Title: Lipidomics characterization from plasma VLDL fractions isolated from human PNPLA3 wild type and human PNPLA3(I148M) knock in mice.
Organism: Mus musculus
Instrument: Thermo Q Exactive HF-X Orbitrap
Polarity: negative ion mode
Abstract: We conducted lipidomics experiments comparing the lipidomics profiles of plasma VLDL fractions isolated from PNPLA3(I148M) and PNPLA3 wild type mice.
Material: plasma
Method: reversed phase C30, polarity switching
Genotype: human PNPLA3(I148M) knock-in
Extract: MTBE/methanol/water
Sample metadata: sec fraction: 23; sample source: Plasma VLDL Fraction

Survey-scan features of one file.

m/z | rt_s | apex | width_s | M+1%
726.6458 | 901 | 1.0e5 | 57 | -
225.8971 | 901 | 1.0e5 | 16 | -
372.1270 | 901 | 9.3e4 | 94 | -
352.8547 | 901 | 8.8e4 | 10 | -
278.1110 | 901 | 8.4e4 | 28 | -
235.9192 | 901 | 7.4e4 | 17 | -
244.1067 | 901 | 5.6e4 | 13 | -
818.5930 | 902 | 6.1e4 | 8 | -
231.1103 | 902 | 5.5e4 | 22 | -
224.9292 | 903 | 1.4e5 | 36 | -
731.6226 | 903 | 7.4e4 | 24 | -
500.9069 | 903 | 6.5e4 | 13 | -
260.9161 | 903 | 6.1e4 | 6 | -
1007.8991 | 903 | 5.2e4 | 8 | -
280.0898 | 904 | 8.2e4 | 9 | -
250.1603 | 904 | 7.7e4 | 53 | -
216.1178 | 904 | 6.8e4 | 21 | -
287.0695 | 905 | 7.6e4 | 10 | -
311.0477 | 905 | 7.3e4 | 8 | -
339.9046 | 905 | 6.5e4 | 17 | -
357.1528 | 906 | 6.5e4 | 8 | -
353.9549 | 907 | 9.4e4 | 30 | -
582.8817 | 907 | 7.5e4 | 9 | -
248.9372 | 908 | 1.7e5 | 6 | -
249.1163 | 908 | 8.2e4 | 10 | -
758.9442 | 908 | 5.7e4 | 7 | -
264.9345 | 909 | 5.3e4 | 6 | -
248.7299 | 910 | 1.1e5 | 47 | -
262.9897 | 910 | 6.3e4 | 6 | -
527.4669 | 910 | 6.1e4 | 6 | -
701.5852 | 911 | 8.2e4 | 11 | -
230.0414 | 911 | 6.6e4 | 35 | -
292.0904 | 911 | 5.7e4 | 13 | -
249.9638 | 912 | 1.4e5 | 8 | -
325.1845 | 912 | 9.7e4 | 65 | -
457.1669 | 912 | 5.5e4 | 19 | -
425.4005 | 913 | 9.5e4 | 47 | -
790.5978 | 913 | 9.1e4 | 14 | -
393.9432 | 913 | 6.1e4 | 11 | -
764.5822 | 913 | 5.6e4 | 4 | -
709.6470 | 914 | 7.1e4 | 5 | -
350.8678 | 914 | 5.0e4 | 5 | -
208.0725 | 915 | 8.8e4 | 24 | -
288.9365 | 915 | 6.7e4 | 24 | -
328.9044 | 915 | 5.6e4 | 11 | -
552.9425 | 916 | 9.3e4 | 83 | -
534.9317 | 916 | 7.1e4 | 17 | -
334.0268 | 916 | 5.1e4 | 8 | -
868.6081 | 917 | 8.4e4 | 10 | -
582.8825 | 919 | 7.0e4 | 8 | -
236.9297 | 920 | 1.3e5 | 36 | -
249.1184 | 920 | 9.8e4 | 23 | -
329.1583 | 920 | 7.9e4 | 13 | -
458.8947 | 920 | 5.5e4 | 9 | -
652.8287 | 921 | 9.7e4 | 29 | -
357.1163 | 921 | 9.3e4 | 16 | -
312.9112 | 921 | 7.9e4 | 13 | -
527.4674 | 921 | 6.1e4 | 5 | -
216.1178 | 922 | 9.2e4 | 17 | -
278.1111 | 922 | 7.8e4 | 6 | -
709.6472 | 922 | 7.0e4 | 30 | -
249.2141 | 922 | 6.7e4 | 10 | -
259.9360 | 922 | 6.6e4 | 5 | -
245.9889 | 922 | 6.0e4 | 7 | -
350.8676 | 922 | 6.5e4 | 5 | -
762.6030 | 922 | 5.5e4 | 6 | -
231.0485 | 923 | 9.2e4 | 57 | -
357.1529 | 923 | 6.8e4 | 14 | -
371.9015 | 923 | 6.2e4 | 13 | -
287.0697 | 924 | 6.1e4 | 9 | -
292.0903 | 925 | 5.7e4 | 8 | -
536.8641 | 926 | 8.8e4 | 31 | -
571.8938 | 926 | 5.6e4 | 4 | -
751.5489 | 927 | 1.0e5 | 5 | -
249.9638 | 928 | 1.4e5 | 14 | -
756.9452 | 928 | 8.7e4 | 12 | -
209.9264 | 928 | 6.9e4 | 6 | -
266.9102 | 928 | 5.3e4 | 11 | -
413.0909 | 928 | 5.2e4 | 8 | -
1029.8729 | 929 | 7.6e4 | 5 | -
750.5455 | 930 | 1.6e5 | 8 | -
232.9320 | 930 | 1.1e5 | 31 | -
280.0899 | 930 | 1.0e5 | 40 | -
288.9366 | 930 | 9.9e4 | 6 | -
317.9658 | 930 | 9.2e4 | 7 | -
239.9029 | 930 | 9.0e4 | 33 | -
582.8818 | 930 | 7.5e4 | 21 | -
346.9971 | 930 | 6.7e4 | 4 | -
844.6083 | 931 | 1.9e5 | 12 | -
228.9054 | 931 | 1.0e5 | 17 | -
371.9017 | 931 | 7.6e4 | 5 | -
482.9570 | 931 | 7.5e4 | 10 | -
358.0869 | 931 | 5.2e4 | 20 | -
396.8915 | 932 | 1.0e5 | 24 | -
300.0816 | 932 | 7.9e4 | 36 | -
511.4737 | 932 | 7.6e4 | 24 | -
253.1446 | 933 | 6.8e4 | 6 | -
690.9550 | 933 | 6.0e4 | 12 | -
247.9832 | 934 | 7.4e4 | 11 | -
301.5253 | 934 | 7.3e4 | 31 | -
259.9360 | 934 | 6.9e4 | 16 | -
362.9415 | 934 | 6.2e4 | 5 | -
248.8295 | 935 | 1.0e5 | 68 | -
372.1272 | 936 | 8.0e4 | 14 | -
219.0984 | 936 | 6.6e4 | 6 | -
248.9373 | 937 | 1.5e5 | 7 | -
249.9638 | 937 | 1.3e5 | 10 | -
329.1587 | 937 | 8.0e4 | 4 | -
472.9361 | 937 | 6.0e4 | 27 | -
602.8535 | 937 | 5.9e4 | 4 | -
701.5851 | 938 | 6.5e4 | 26 | -
203.0600 | 938 | 6.1e4 | 12 | -
393.9435 | 938 | 5.2e4 | 9 | -
244.1065 | 938 | 5.0e4 | 11 | -
248.8267 | 940 | 1.2e5 | 4 | -
414.1248 | 940 | 9.0e4 | 24 | -
1029.8734 | 941 | 7.2e4 | 13 | -
500.9067 | 942 | 9.7e4 | 6 | -
616.8701 | 942 | 8.5e4 | 10 | -
600.9179 | 943 | 5.6e4 | 6 | -
249.9638 | 944 | 1.5e5 | 8 | -
290.1195 | 944 | 8.5e4 | 29 | -
362.9415 | 944 | 7.6e4 | 11 | -
806.5930 | 945 | 1.8e5 | 12 | -
224.9304 | 946 | 1.3e5 | 19 | -
499.4361 | 946 | 6.0e4 | 5 | -
236.9295 | 947 | 6.6e4 | 6 | -
803.6297 | 947 | 1.7e5 | 13 | -
483.4427 | 947 | 1.4e5 | 20 | -
686.5925 | 947 | 7.2e4 | 5 | -
399.9598 | 947 | 5.3e4 | 7 | -
357.1150 | 948 | 9.7e4 | 6 | -
216.1177 | 948 | 7.6e4 | 36 | -
658.8198 | 948 | 6.4e4 | 4 | -
654.8257 | 949 | 1.4e5 | 17 | -
249.9637 | 949 | 1.3e5 | 4 | -
312.9112 | 949 | 7.6e4 | 6 | -
555.4986 | 949 | 6.8e4 | 4 | -
772.9584 | 949 | 5.7e4 | 7 | -
576.8826 | 949 | 5.5e4 | 9 | -
685.5894 | 950 | 1.1e5 | 11 | -
287.0696 | 950 | 8.7e4 | 30 | -
602.8536 | 950 | 7.1e4 | 16 | -
456.8978 | 950 | 5.7e4 | 13 | -
640.8102 | 951 | 1.2e5 | 24 | -
804.6328 | 951 | 1.1e5 | 13 | -
329.1586 | 951 | 9.7e4 | 14 | -
527.4672 | 951 | 9.5e4 | 25 | -
511.4736 | 951 | 9.2e4 | 7 | -
610.8427 | 951 | 9.1e4 | 29 | -
523.5098 | 951 | 7.3e4 | 5 | -
762.6029 | 951 | 7.1e4 | 28 | -
793.6309 | 951 | 5.1e4 | 4 | -
554.8739 | 952 | 1.2e5 | 27 | -
807.5967 | 952 | 8.7e4 | 16 | -
472.9364 | 952 | 7.3e4 | 5 | -
208.0494 | 952 | 5.3e4 | 9 | -
582.9093 | 953 | 9.5e4 | 7 | -
514.9213 | 953 | 6.2e4 | 15 | -
249.9639 | 954 | 1.8e5 | 12 | -
638.8137 | 954 | 8.4e4 | 16 | -
396.8914 | 954 | 1.2e5 | 48 | -
413.0909 | 954 | 7.9e4 | 19 | -
586.8374 | 954 | 5.6e4 | 16 | -
701.5845 | 955 | 1.1e5 | 8 | -
484.9549 | 955 | 1.0e5 | 85 | -
652.8286 | 955 | 9.5e4 | 40 | -
550.9447 | 955 | 8.8e4 | 38 | -
616.8700 | 955 | 8.0e4 | 33 | -
203.0600 | 955 | 7.8e4 | 11 | -
301.1152 | 955 | 7.5e4 | 20 | -
315.0819 | 955 | 7.2e4 | 11 | -
230.0976 | 955 | 5.8e4 | 5 | -
719.5863 | 955 | 5.4e4 | 11 | -
499.4359 | 956 | 8.3e4 | 34 | -
218.0781 | 956 | 7.8e4 | 28 | -
500.9064 | 956 | 7.0e4 | 10 | -
247.9828 | 956 | 6.4e4 | 8 | -
540.9245 | 957 | 5.9e4 | 11 | -
497.4595 | 958 | 7.8e4 | 6 | -
227.0281 | 958 | 7.3e4 | 28 | -
582.8814 | 959 | 7.3e4 | 7 | -
249.1152 | 959 | 5.6e4 | 6 | -
550.8805 | 960 | 9.2e4 | 24 | -
339.9047 | 960 | 9.0e4 | 14 | -
728.5612 | 961 | 1.3e5 | 6 | -
640.8101 | 961 | 8.6e4 | 14 | -
642.8071 | 961 | 7.9e4 | 25 | -
358.0866 | 962 | 8.5e4 | 35 | -
658.8196 | 962 | 7.2e4 | 13 | -
248.9373 | 962 | 1.7e5 | 18 | -
540.8579 | 962 | 9.6e4 | 37 | -
355.0873 | 962 | 9.1e4 | 139 | -
349.8755 | 962 | 5.3e4 | 5 | -
858.6240 | 963 | 6.4e4 | 10 | -
346.9975 | 964 | 8.1e4 | 27 | -
882.6249 | 964 | 6.8e4 | 5 | -
492.8563 | 964 | 6.5e4 | 9 | -
590.8986 | 964 | 5.2e4 | 4 | -
357.1164 | 965 | 8.0e4 | 19 | -
329.1584 | 965 | 6.8e4 | 7 | -
509.4941 | 966 | 8.9e4 | 40 | -
365.8846 | 966 | 6.8e4 | 16 | -
393.9439 | 966 | 5.8e4 | 6 | -
235.9192 | 967 | 9.0e4 | 161 | -
209.9264 | 968 | 7.6e4 | 15 | -
829.6458 | 969 | 1.9e5 | 10 | 46
249.9638 | 969 | 1.4e5 | 10 | -
582.9089 | 969 | 7.0e4 | 19 | -
262.9897 | 970 | 1.1e5 | 14 | -
280.0902 | 970 | 9.3e4 | 5 | -
300.0815 | 970 | 9.0e4 | 44 | -
677.5456 | 970 | 8.8e4 | 12 | -
770.9613 | 970 | 8.2e4 | 59 | -
238.0078 | 970 | 7.8e4 | 15 | -
230.0414 | 970 | 7.5e4 | 56 | -
311.0481 | 970 | 7.3e4 | 6 | -
236.9298 | 970 | 1.9e5 | 4 | -
225.8970 | 970 | 1.6e5 | 7 | -
560.8764 | 970 | 1.4e5 | 27 | -
358.8993 | 970 | 1.1e5 | 11 | -
609.5584 | 970 | 1.1e5 | 8 | -
259.9359 | 970 | 9.3e4 | 39 | -
239.9029 | 970 | 8.3e4 | 37 | -
219.0984 | 970 | 6.1e4 | 9 | -
209.1543 | 971 | 7.9e4 | 65 | -
329.1581 | 972 | 1.2e5 | 4 | -
247.7945 | 972 | 1.1e5 | 57 | -
250.1604 | 972 | 1.0e5 | 19 | -
344.0911 | 972 | 9.5e4 | 6 | -
278.1110 | 972 | 8.2e4 | 11 | -
248.8264 | 972 | 7.8e4 | 9 | -
576.8833 | 972 | 7.8e4 | 14 | -
550.9449 | 972 | 7.2e4 | 9 | -
690.9552 | 972 | 6.1e4 | 8 | -
285.9092 | 973 | 1.1e5 | 76 | -
224.9305 | 974 | 1.4e5 | 24 | -
709.6470 | 974 | 8.2e4 | 54 | -
1029.8744 | 974 | 8.1e4 | 5 | -
244.1065 | 974 | 6.1e4 | 4 | -
249.9637 | 975 | 1.3e5 | 5 | -
371.9016 | 975 | 8.5e4 | 46 | -
288.9366 | 975 | 8.3e4 | 30 | -
304.9144 | 976 | 1.0e5 | 102 | -
456.8982 | 976 | 5.0e4 | 8 | -
228.9054 | 977 | 1.5e5 | 32 | -
858.6246 | 977 | 7.4e4 | 8 | -
250.9643 | 977 | 5.1e4 | 8 | -
249.0097 | 979 | 1.2e5 | 9 | -
840.9460 | 979 | 9.6e4 | 27 | -
638.8139 | 979 | 5.7e4 | 8 | -
249.9639 | 980 | 1.6e5 | 19 | -
219.0984 | 980 | 6.2e4 | 8 | -
349.8755 | 980 | 5.3e4 | 6 | -
329.1584 | 981 | 6.7e4 | 8 | -
292.0904 | 981 | 6.1e4 | 14 | -
212.9877 | 981 | 5.9e4 | 8 | -
640.8104 | 983 | 9.3e4 | 11 | -
920.9528 | 983 | 7.1e4 | 9 | -
843.6607 | 984 | 1.6e5 | 11 | 57
467.9485 | 984 | 7.6e4 | 7 | -
218.0780 | 984 | 7.6e4 | 10 | -
399.9600 | 985 | 6.5e4 | 10 | -
590.8980 | 985 | 5.5e4 | 16 | -
231.1101 | 986 | 8.2e4 | 102 | -
230.0977 | 986 | 6.3e4 | 10 | -
358.0870 | 987 | 6.7e4 | 16 | -
390.8712 | 987 | 6.4e4 | 9 | -
227.0281 | 988 | 8.2e4 | 6 | -
468.4509 | 988 | 7.9e4 | 28 | -
313.0466 | 988 | 7.2e4 | 19 | -
540.8573 | 989 | 7.2e4 | 14 | -
540.9225 | 989 | 5.9e4 | 8 | -
701.5853 | 990 | 8.1e4 | 27 | -
640.8105 | 990 | 8.1e4 | 18 | -
248.7296 | 991 | 1.2e5 | 25 | -
249.2137 | 991 | 1.1e5 | 11 | -
325.9558 | 991 | 5.9e4 | 5 | -
357.1155 | 992 | 1.0e5 | 14 | -
455.4111 | 992 | 7.7e4 | 20 | -
719.5868 | 992 | 6.8e4 | 10 | -
329.1584 | 992 | 8.2e4 | 4 | -
793.6296 | 992 | 6.5e4 | 18 | -
346.9972 | 992 | 6.4e4 | 24 | -
652.8294 | 993 | 6.9e4 | 6 | -
230.0978 | 994 | 7.0e4 | 12 | -
257.1257 | 994 | 6.2e4 | 11 | -
248.8268 | 996 | 1.1e5 | 19 | -
642.8070 | 996 | 7.2e4 | 36 | -
802.5758 | 997 | 1.5e5 | 5 | -
756.9455 | 997 | 1.1e5 | 90 | -
817.6458 | 997 | 9.7e4 | 10 | -
290.1195 | 997 | 9.4e4 | 36 | -
455.1516 | 997 | 9.0e4 | 91 | -
372.1271 | 997 | 8.8e4 | 47 | -
590.8981 | 997 | 7.4e4 | 19 | -
458.8943 | 997 | 5.6e4 | 9 | -
762.6027 | 998 | 9.7e4 | 128 | -
582.9081 | 998 | 4.9e4 | 5 | -
413.0910 | 999 | 6.2e4 | 11 | -
248.8298 | 1000 | 8.3e4 | 10 | -
259.9357 | 1000 | 8.3e4 | 9 | -
582.8818 | 1000 | 7.5e4 | 20 | -
500.9064 | 1000 | 7.0e4 | 8 | -
262.9897 | 1000 | 7.5e4 | 17 | -
920.9514 | 1000 | 6.6e4 | 14 | -
249.9638 | 1001 | 1.7e5 | 13 | -
224.9260 | 1001 | 1.3e5 | 19 | -
325.1844 | 1002 | 9.7e4 | 72 | -
219.0983 | 1002 | 7.5e4 | 18 | -
247.9833 | 1002 | 7.3e4 | 24 | -
266.9102 | 1004 | 6.3e4 | 9 | -
357.1145 | 1005 | 9.0e4 | 9 | -
523.5096 | 1005 | 6.2e4 | 5 | -
446.9065 | 1007 | 1.6e5 | 35 | -
306.9195 | 1007 | 8.1e4 | 11 | -
485.1616 | 1007 | 5.3e4 | 13 | -
303.9140 | 1008 | 1.9e5 | 11 | -
232.9319 | 1008 | 1.3e5 | 15 | -
317.9656 | 1008 | 1.3e5 | 8 | -
225.8970 | 1008 | 1.1e5 | 9 | -
278.1110 | 1008 | 8.3e4 | 41 | -
610.8424 | 1008 | 6.0e4 | 14 | -
482.4666 | 1008 | 5.9e4 | 11 | -
236.9297 | 1008 | 1.3e5 | 23 | -
560.8759 | 1008 | 1.1e5 | 5 | -
390.8709 | 1008 | 9.9e4 | 7 | -
239.9029 | 1008 | 8.3e4 | 18 | -
236.1055 | 1008 | 7.2e4 | 9 | -
439.8891 | 1008 | 5.8e4 | 24 | -
249.9637 | 1009 | 1.6e5 | 5 | -
260.9161 | 1009 | 9.6e4 | 35 | -
250.1603 | 1009 | 8.4e4 | 33 | -
467.9483 | 1009 | 7.7e4 | 23 | -
514.9208 | 1009 | 7.4e4 | 5 | -
804.5924 | 1010 | 1.6e5 | 7 | 45
249.2143 | 1010 | 1.1e5 | 25 | -
500.9063 | 1010 | 6.1e4 | 6 | -
539.5052 | 1011 | 9.2e4 | 22 | -
209.9264 | 1011 | 6.7e4 | 26 | -
203.0600 | 1011 | 6.0e4 | 17 | -
230.0976 | 1012 | 7.7e4 | 40 | -
552.9422 | 1012 | 7.0e4 | 13 | -
455.4112 | 1012 | 5.4e4 | 8 | -
550.9454 | 1013 | 8.8e4 | 8 | -
262.9897 | 1013 | 7.5e4 | 18 | -
652.8289 | 1014 | 9.8e4 | 27 | -
362.8760 | 1015 | 1.2e5 | 29 | -
778.5758 | 1015 | 7.1e4 | 5 | -
534.9317 | 1015 | 6.8e4 | 15 | -
840.9457 | 1016 | 1.0e5 | 12 | -
358.0867 | 1017 | 8.2e4 | 30 | -
241.0946 | 1017 | 7.7e4 | 13 | -
249.9638 | 1018 | 1.7e5 | 7 | -
371.9016 | 1018 | 1.0e5 | 27 | -
301.1153 | 1018 | 9.1e4 | 47 | -
690.9553 | 1018 | 7.8e4 | 15 | -
719.5878 | 1018 | 7.0e4 | 6 | -
730.5805 | 1018 | 6.2e4 | 6 | -
346.9978 | 1018 | 5.3e4 | 5 | -
249.0093 | 1018 | 1.2e5 | 6 | -
362.9416 | 1018 | 9.3e4 | 20 | -
386.1301 | 1018 | 8.0e4 | 16 | -
248.8301 | 1019 | 1.0e5 | 34 | -
372.1270 | 1020 | 8.2e4 | 74 | -
208.0725 | 1021 | 8.8e4 | 103 | -
993.6521 | 1021 | 7.1e4 | 5 | -
500.9068 | 1021 | 6.9e4 | 5 | -
550.8805 | 1022 | 1.1e5 | 72 | -
567.5370 | 1024 | 7.7e4 | 7 | -
482.4670 | 1024 | 7.4e4 | 5 | -
454.4353 | 1024 | 6.2e4 | 9 | -
212.9651 | 1024 | 5.7e4 | 8 | -
616.8711 | 1024 | 7.3e4 | 12 | -
238.0078 | 1026 | 8.9e4 | 54 | -
761.6396 | 1026 | 7.1e4 | 4 | -
497.4578 | 1027 | 6.0e4 | 10 | -
496.4830 | 1027 | 5.3e4 | 8 | -
780.5931 | 1028 | 1.8e5 | 6 | -
249.0096 | 1028 | 1.5e5 | 7 | -
693.6530 | 1028 | 9.9e4 | 6 | -
413.0906 | 1028 | 9.4e4 | 11 | -
399.9602 | 1029 | 6.1e4 | 12 | -
854.6738 | 1030 | 1.9e5 | 6 | 74
731.6213 | 1030 | 8.1e4 | 32 | -
634.8813 | 1030 | 6.1e4 | 13 | -
224.9256 | 1031 | 1.5e5 | 15 | -
425.4004 | 1031 | 8.7e4 | 14 | -
213.0990 | 1031 | 5.4e4 | 7 | -
427.9718 | 1032 | 7.9e4 | 21 | -
306.9194 | 1032 | 7.2e4 | 18 | -
899.6495 | 1033 | 1.2e5 | 9 | -
346.9974 | 1033 | 7.7e4 | 14 | -
552.9430 | 1033 | 6.8e4 | 9 | -
610.8427 | 1033 | 6.4e4 | 8 | -
758.9435 | 1033 | 1.1e5 | 13 | -
288.9364 | 1033 | 8.4e4 | 17 | -
358.8993 | 1033 | 6.3e4 | 7 | -
551.5420 | 1033 | 5.5e4 | 9 | -
249.9639 | 1034 | 1.9e5 | 26 | -
